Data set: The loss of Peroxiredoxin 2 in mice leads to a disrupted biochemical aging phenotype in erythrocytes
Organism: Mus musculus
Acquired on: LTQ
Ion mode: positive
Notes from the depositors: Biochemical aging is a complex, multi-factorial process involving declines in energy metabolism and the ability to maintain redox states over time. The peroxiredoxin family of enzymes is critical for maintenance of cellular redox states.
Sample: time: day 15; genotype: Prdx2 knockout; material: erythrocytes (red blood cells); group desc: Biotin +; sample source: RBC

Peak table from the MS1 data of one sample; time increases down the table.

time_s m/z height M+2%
308 619.4 4.1e4 -
308 829.2 3.8e4 -
308 312.2 3.5e4 -
308 702.4 3.5e4 -
308 546.8 2.8e4 -
308 803.3 2.6e4 -
308 305.2 2.5e4 -
308 659.2 2.4e4 -
308 707.5 2.3e4 -
308 679.3 2.2e4 -
308 723.6 2.2e4 -
308 833.3 2.0e4 -
308 485.1 1.8e4 -
308 452.3 1.7e4 -
308 574.8 1.6e4 -
308 405.3 1.4e4 -
308 549.8 1.2e4 -
308 632.4 9.7e3 -
308 435.9 6.1e4 -
308 477.9 6.0e4 -
308 859.1 4.5e4 -
308 104.2 4.4e4 -
308 331.2 4.2e4 -
308 663.3 4.0e4 -
308 511.7 4.0e4 -
308 392.2 3.5e4 -
308 412.5 3.5e4 -
308 337.1 3.0e4 -
308 358.3 3.0e4 -
308 827.3 2.7e4 -
308 523.7 2.7e4 -
308 742.3 2.4e4 -
308 340.2 2.3e4 -
308 374.3 2.0e4 -
308 575.6 2.0e4 -
308 748.5 2.0e4 -
308 777.6 1.9e4 -
308 491.4 1.7e4 -
308 578.3 1.5e4 -
308 776.5 1.5e4 -
308 754.6 1.5e4 -
308 825.3 1.3e4 -
308 729.2 1.2e4 -
308 156.3 1.2e4 -
308 774.5 1.1e4 -
309 306.1 5.4e4 -
309 388.4 4.1e4 -
309 259.2 4.1e4 -
309 311.2 4.1e4 -
309 271.2 3.9e4 -
309 321.2 3.9e4 -
309 345.1 3.8e4 -
309 315.3 3.1e4 -
309 614.4 2.3e4 -
309 483.0 2.0e4 -
309 513.1 1.8e4 -
309 757.5 1.6e4 -
309 521.6 1.3e4 -
309 122.3 1.3e4 -
309 622.5 1.3e4 -
309 640.7 1.2e4 -
309 519.6 9.9e3 -
309 409.3 6.9e4 -
309 387.2 6.7e4 -
309 364.0 5.6e4 -
309 258.0 5.3e4 -
309 363.2 4.3e4 -
309 432.3 3.7e4 -
309 221.2 3.5e4 -
309 386.3 2.4e4 -
309 308.2 2.1e4 -
309 451.2 2.0e4 -
309 813.7 1.9e4 -
309 853.9 1.8e4 -
309 372.5 1.7e4 -
309 494.4 1.6e4 -
309 759.5 1.6e4 -
309 471.2 1.2e4 -
309 319.3 5.2e4 -
309 265.2 3.0e4 -
309 350.2 2.7e4 -
309 859.4 2.4e4 -
309 718.2 2.2e4 -
309 370.3 2.1e4 -
310 701.8 7.2e4 -
310 243.3 6.7e4 -
310 330.1 5.3e4 -
310 320.3 4.9e4 -
310 537.3 4.9e4 -
310 318.1 4.5e4 -
310 329.2 4.2e4 -
310 288.0 3.9e4 -
310 270.2 3.7e4 -
310 536.4 3.5e4 -
310 505.5 3.4e4 -
310 668.9 3.3e4 -
310 616.4 3.0e4 -
310 486.2 2.9e4 -
310 834.2 2.9e4 -
310 677.8 2.7e4 -
310 463.7 2.3e4 -
310 594.7 2.1e4 -
310 480.1 2.0e4 -
310 593.6 2.0e4 -
310 567.4 1.9e4 -
310 275.2 1.8e4 -
310 571.5 1.4e4 -
310 289.1 4.1e4 -
310 676.4 3.9e4 -
310 274.2 3.7e4 -
310 794.3 2.8e4 -
310 703.4 1.8e4 -
310 758.6 1.6e4 -
310 563.1 9.7e3 -
310 398.2 6.0e4 -
310 403.4 3.7e4 -
310 351.2 3.5e4 -
310 795.4 3.4e4 -
310 677.4 3.3e4 -
310 734.7 1.3e4 -
311 732.3 7.3e4 -
311 477.3 6.4e4 -
311 526.2 2.5e4 -
311 540.2 2.0e4 -
311 666.5 1.5e4 -
311 775.8 1.3e4 -
311 598.4 1.2e4 -
311 466.0 5.2e4 -
311 663.7 3.1e4 -
311 724.0 2.2e4 -
311 561.8 1.7e4 -
311 635.3 1.7e4 -
311 884.2 1.0e4 -
312 748.4 6.8e4 -
312 245.2 6.2e4 -
312 456.1 4.9e4 -
312 464.0 4.7e4 -
312 741.0 3.5e4 -
312 388.7 3.4e4 -
312 468.1 3.4e4 -
312 645.1 3.2e4 -
312 776.4 3.0e4 -
312 405.3 2.8e4 -
312 575.3 2.6e4 -
312 715.5 2.6e4 -
312 351.5 2.5e4 -
312 443.3 2.3e4 -
312 755.6 2.0e4 -
312 688.7 1.7e4 -
312 532.8 1.4e4 -
312 213.2 5.8e4 -
312 369.3 4.5e4 -
312 753.9 4.3e4 -
312 809.5 3.8e4 -
312 455.2 3.7e4 -
312 460.1 3.6e4 -
312 456.9 3.3e4 -
312 443.7 2.2e4 -
312 775.0 2.2e4 -
312 861.1 2.1e4 -
312 458.4 2.0e4 -
312 891.2 1.9e4 -
312 662.4 1.7e4 -
312 736.0 1.5e4 -
312 693.5 1.1e4 -
312 829.7 1.1e4 -
312 321.3 6.0e4 -
312 577.6 2.2e4 -
312 910.5 1.6e4 -
313 760.4 5.0e4 -
313 800.4 3.1e4 -
313 772.3 2.7e4 -
313 765.3 2.7e4 -
313 309.1 2.3e4 -
313 490.4 2.2e4 -
313 637.6 2.2e4 -
313 544.4 2.0e4 -
313 674.2 1.5e4 -
313 623.5 1.4e4 -
313 525.5 1.1e4 -
313 628.4 1.1e4 -
313 276.0 6.8e4 -
313 805.6 4.6e4 -
313 281.2 4.1e4 -
313 780.5 3.6e4 -
313 807.4 2.9e4 -
313 574.2 1.6e4 -
313 549.6 1.4e4 -
313 140.2 1.2e4 -
314 779.8 4.0e4 -
314 857.9 2.4e4 -
314 661.4 1.8e4 -
314 500.2 1.7e4 -
314 553.1 1.1e4 -
314 343.3 3.9e4 -
314 242.2 2.9e4 -
314 586.2 2.6e4 -
314 556.4 2.2e4 -
314 176.2 2.2e4 -
314 815.6 2.1e4 -
314 219.2 2.1e4 -
314 406.5 1.7e4 -
314 215.1 3.6e4 -
314 546.2 2.8e4 -
314 249.3 2.7e4 -
314 277.4 2.6e4 -
314 786.4 2.5e4 -
314 265.3 2.1e4 -
314 221.2 2.0e4 -
314 528.1 1.8e4 -
314 596.4 1.4e4 -
315 243.1 6.7e4 -
315 292.1 6.5e4 -
315 366.3 6.5e4 -
315 407.5 5.9e4 -
315 297.3 5.5e4 -
315 272.1 3.9e4 -
315 783.7 3.0e4 -
315 703.2 3.0e4 -
315 429.5 2.4e4 -
315 476.3 2.2e4 -
315 808.3 2.1e4 -
315 656.9 1.9e4 -
315 578.2 1.9e4 -
315 685.1 1.9e4 -
315 529.4 1.8e4 -
315 551.3 1.5e4 -
315 682.7 1.2e4 -
315 725.8 1.2e4 -
315 774.4 5.5e4 -
315 590.0 4.6e4 -
315 365.2 4.3e4 -
315 770.6 3.1e4 -
315 282.1 2.5e4 -
315 495.6 2.4e4 -
316 334.2 4.1e4 -
316 776.5 3.2e4 -
316 310.1 2.8e4 -
316 496.3 2.7e4 -
316 364.3 1.6e4 -
316 831.1 6.5e4 -
316 809.7 6.3e4 -
316 432.4 6.2e4 -
316 823.9 5.6e4 -
316 813.3 5.2e4 -
316 867.9 4.8e4 -
316 482.9 4.5e4 -
316 820.5 4.1e4 -
316 449.4 4.0e4 -
316 818.6 3.8e4 -
316 839.9 3.8e4 -
316 700.2 3.7e4 -
316 701.3 3.6e4 -
316 530.3 3.5e4 -
316 548.2 2.9e4 -
316 851.6 2.7e4 -
316 491.3 2.7e4 -
316 759.6 2.7e4 -
316 510.3 2.6e4 -
316 523.1 2.3e4 -
316 664.6 2.1e4 -
316 767.5 2.1e4 -
316 695.3 2.0e4 -
316 400.1 2.0e4 -
316 552.2 2.0e4 -
316 665.7 1.9e4 -
316 525.2 1.8e4 -
316 162.1 1.3e4 -
316 663.4 9.8e3 -
316 856.3 7.2e4 -
316 751.3 6.1e4 -
316 371.4 4.8e4 -
316 832.8 3.6e4 -
316 737.7 3.1e4 -
316 717.2 2.8e4 -
316 406.6 2.4e4 -
316 528.4 2.3e4 -
316 704.4 2.2e4 -
316 754.4 2.1e4 -
316 631.1 1.9e4 -
316 643.0 1.6e4 -
316 733.6 1.1e4 -
317 446.4 6.7e4 -
317 437.9 5.4e4 -
317 574.6 3.0e4 -
317 738.7 2.8e4 -
317 867.0 4.9e4 -
317 812.5 4.5e4 -
317 286.1 4.0e4 -
317 327.2 3.8e4 -
317 798.8 3.6e4 -
317 747.2 2.7e4 -
317 543.6 2.0e4 -
317 716.6 1.2e4 -
318 288.1 5.6e4 -
318 295.9 4.7e4 -
318 867.4 3.3e4 -
318 699.6 3.0e4 -
318 693.7 2.8e4 -
318 714.4 2.7e4 -
318 684.4 2.2e4 -
318 738.4 2.0e4 -
318 719.2 6.5e4 -
318 718.5 5.4e4 -
318 295.2 5.4e4 -
318 481.4 5.2e4 -
318 722.9 4.8e4 -
318 700.2 3.9e4 -
318 714.9 3.2e4 -
318 879.4 3.1e4 -
318 802.6 2.3e4 -
318 726.8 2.3e4 -
318 590.4 2.0e4 -
318 375.4 6.4e4 -
318 422.2 5.9e4 -
318 244.1 5.9e4 -
318 793.4 5.6e4 -
318 432.6 5.6e4 -
318 459.1 3.7e4 -
318 233.4 3.4e4 -
318 388.3 3.2e4 -
318 437.5 3.1e4 -
318 254.2 2.5e4 -
318 512.5 2.3e4 -
318 589.2 2.3e4 -
318 580.3 1.9e4 -
318 556.3 1.6e4 -
318 581.5 1.4e4 -
319 458.1 6.5e4 -
319 415.3 5.9e4 -
319 832.4 5.2e4 -
319 750.3 5.1e4 -
319 830.5 4.9e4 -
319 457.5 4.8e4 -
319 311.2 4.6e4 -
319 770.4 3.8e4 -
319 838.4 3.7e4 -
319 837.1 3.5e4 -
319 881.4 3.4e4 -
319 298.2 3.2e4 -
319 275.2 3.2e4 -
319 788.4 3.1e4 -
319 874.7 3.0e4 -
319 876.6 2.9e4 -
319 776.9 2.8e4 -
319 741.9 2.7e4 -
319 365.5 2.0e4 -
319 579.1 1.9e4 -
319 851.4 5.2e4 -
319 702.3 5.2e4 -
319 727.4 4.3e4 -
319 825.3 4.3e4 -
319 728.4 4.2e4 -
319 312.3 3.5e4 -
319 519.4 3.3e4 -
319 534.4 2.7e4 -
319 518.3 2.7e4 -
319 729.9 2.6e4 -
319 689.8 2.5e4 -
319 736.6 2.2e4 -
319 557.3 1.7e4 -
320 886.8 6.6e4 -
320 463.8 6.0e4 -
320 227.2 5.3e4 -
320 877.9 3.7e4 -
320 575.3 3.0e4 -
320 172.1 2.7e4 -
320 532.1 2.4e4 -
320 655.3 2.1e4 -
320 635.9 1.8e4 -
320 634.6 1.6e4 -
320 141.1 1.5e4 -
320 600.3 1.5e4 -
320 145.2 1.3e4 -
320 876.3 5.1e4 -
320 755.8 3.5e4 -
320 282.1 2.0e4 -
320 522.6 6.3e4 -
320 352.2 4.2e4 -
320 306.2 3.0e4 -
320 226.4 2.5e4 -
320 798.5 2.5e4 -
320 716.2 2.4e4 -
320 644.5 2.2e4 -
320 608.7 2.2e4 -
320 896.7 2.2e4 -
320 511.3 2.0e4 -
320 636.6 1.6e4 -
321 381.3 6.8e4 -
321 409.8 5.1e4 -
321 659.9 4.4e4 -
321 506.2 3.5e4 -
321 303.2 3.2e4 -
321 212.2 2.6e4 -
321 614.0 1.5e4 -
321 618.7 1.4e4 -
321 570.1 1.1e4 -
321 217.1 6.2e4 -
321 405.4 5.4e4 -
321 500.1 4.0e4 -
